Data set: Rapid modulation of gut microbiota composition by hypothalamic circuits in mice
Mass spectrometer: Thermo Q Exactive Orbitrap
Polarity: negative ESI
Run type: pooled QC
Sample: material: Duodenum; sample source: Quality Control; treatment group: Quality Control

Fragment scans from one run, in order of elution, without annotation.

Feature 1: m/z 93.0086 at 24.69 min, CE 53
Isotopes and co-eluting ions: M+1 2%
93.0105 Th / 66
71.7459 Th / 47
65.0145 Th / 100
63.7507 Th / 55
59.1470 Th / 47
54.2110 Th / 53

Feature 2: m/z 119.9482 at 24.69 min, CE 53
90.6535 Th / 3
78.9189 Th / 3
67.3583 Th / 4
61.9883 Th / 100
58.7952 Th / 3

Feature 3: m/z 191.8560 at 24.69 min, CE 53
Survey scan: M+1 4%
191.8572 Th / 10
163.8745 Th / 35
145.8636 Th / 53
105.0668 Th / 4
61.9883 Th / 100

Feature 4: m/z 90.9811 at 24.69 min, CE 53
58.9626 Th / 100
58.1128 Th / 73
56.3774 Th / 76
53.8889 Th / 73

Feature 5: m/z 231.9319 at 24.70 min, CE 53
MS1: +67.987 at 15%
229.2731 Th / 10
99.9266 Th / 7
88.0973 Th / 8
61.9883 Th / 100

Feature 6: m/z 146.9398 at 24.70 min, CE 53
61.9883 Th / 100

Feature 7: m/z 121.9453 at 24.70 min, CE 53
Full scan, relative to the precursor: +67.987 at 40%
94.0305 Th / 17
91.9884 Th / 11
61.9884 Th / 100

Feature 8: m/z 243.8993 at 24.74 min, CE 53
243.8998 Th / 4
197.9074 Th / 3
89.9263 Th / 5
61.9883 Th / 100

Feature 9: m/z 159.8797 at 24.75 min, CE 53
159.8799 Th / 88
145.0880 Th / 11
144.1100 Th / 11
141.8695 Th / 70
61.9882 Th / 100

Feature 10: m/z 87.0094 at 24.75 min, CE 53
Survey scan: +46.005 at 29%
83.0646 Th / 95
72.5838 Th / 84
69.7388 Th / 100
66.7957 Th / 81

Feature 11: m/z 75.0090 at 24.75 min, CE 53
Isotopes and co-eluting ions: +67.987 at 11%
75.0090 Th / 100
53.6749 Th / 6

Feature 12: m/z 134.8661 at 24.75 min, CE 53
134.8669 Th / 100
92.0262 Th / 55
89.0253 Th / 24
65.0146 Th / 15
60.0508 Th / 8

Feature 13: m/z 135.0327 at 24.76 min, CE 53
135.0325 Th / 50
92.0261 Th / 100
89.0251 Th / 39
75.9062 Th / 13
66.0099 Th / 20
65.0146 Th / 37

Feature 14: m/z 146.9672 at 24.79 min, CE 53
61.9884 Th / 100

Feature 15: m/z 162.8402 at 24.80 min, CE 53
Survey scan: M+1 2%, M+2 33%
162.8404 Th / 100
156.4541 Th / 4
85.8306 Th / 4
73.8636 Th / 3
61.9883 Th / 24
61.9857 Th / 3
60.8762 Th / 4

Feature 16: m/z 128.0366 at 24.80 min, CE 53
128.0363 Th / 100
112.2130 Th / 31
108.1044 Th / 31
91.7335 Th / 27
90.4925 Th / 28
77.6437 Th / 27
64.6736 Th / 29
55.3050 Th / 33

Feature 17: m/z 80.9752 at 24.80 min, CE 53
62.5880 Th / 100
57.6640 Th / 88

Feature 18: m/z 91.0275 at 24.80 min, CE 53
88.8850 Th / 83
83.5122 Th / 97
67.8349 Th / 100
63.4738 Th / 92
62.2098 Th / 75

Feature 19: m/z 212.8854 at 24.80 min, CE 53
196.2437 Th / 9
184.9034 Th / 10
129.8755 Th / 10
120.9002 Th / 100
91.9900 Th / 18
70.9819 Th / 8
61.9884 Th / 78

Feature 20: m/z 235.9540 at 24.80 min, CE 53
203.1119 Th / 5
160.9335 Th / 5
115.9886 Th / 5
91.9887 Th / 5
61.9883 Th / 100

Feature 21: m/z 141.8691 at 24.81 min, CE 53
82.1561 Th / 87
80.6193 Th / 80
63.5697 Th / 100
50.8913 Th / 73

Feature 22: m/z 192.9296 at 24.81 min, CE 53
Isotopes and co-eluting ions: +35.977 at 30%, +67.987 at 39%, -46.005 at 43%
91.9904 Th / 64
90.9339 Th / 100
89.9266 Th / 54
85.1134 Th / 46
84.0479 Th / 43
61.9931 Th / 45
55.0361 Th / 44

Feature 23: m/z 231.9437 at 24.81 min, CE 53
152.0071 Th / 8
91.9932 Th / 9
91.9878 Th / 9
61.9883 Th / 100
51.0558 Th / 7

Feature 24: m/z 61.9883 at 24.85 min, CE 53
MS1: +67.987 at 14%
61.9883 Th / 100

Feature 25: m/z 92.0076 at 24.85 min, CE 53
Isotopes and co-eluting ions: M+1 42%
59.8494 Th / 92
58.6307 Th / 100
57.2831 Th / 97

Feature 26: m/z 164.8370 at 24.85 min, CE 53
164.8373 Th / 100
91.9913 Th / 16
86.7063 Th / 10
78.9591 Th / 14
75.7207 Th / 9
57.2843 Th / 9

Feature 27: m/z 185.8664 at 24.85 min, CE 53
157.8850 Th / 40
155.8363 Th / 8
139.8741 Th / 56
124.0635 Th / 9
105.9692 Th / 9
61.9883 Th / 100
57.9756 Th / 12

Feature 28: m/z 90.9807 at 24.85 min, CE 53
77.9194 Th / 100
75.0072 Th / 77
71.0506 Th / 72
70.0750 Th / 81
68.9485 Th / 82
68.0633 Th / 93
65.0522 Th / 75
63.9404 Th / 79
62.0893 Th / 80
60.9735 Th / 88

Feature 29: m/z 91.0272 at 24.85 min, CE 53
54.1237 Th / 100
50.3635 Th / 76

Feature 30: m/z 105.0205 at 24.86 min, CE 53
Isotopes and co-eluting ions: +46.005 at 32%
93.9205 Th / 11
62.2275 Th / 9
59.0138 Th / 100
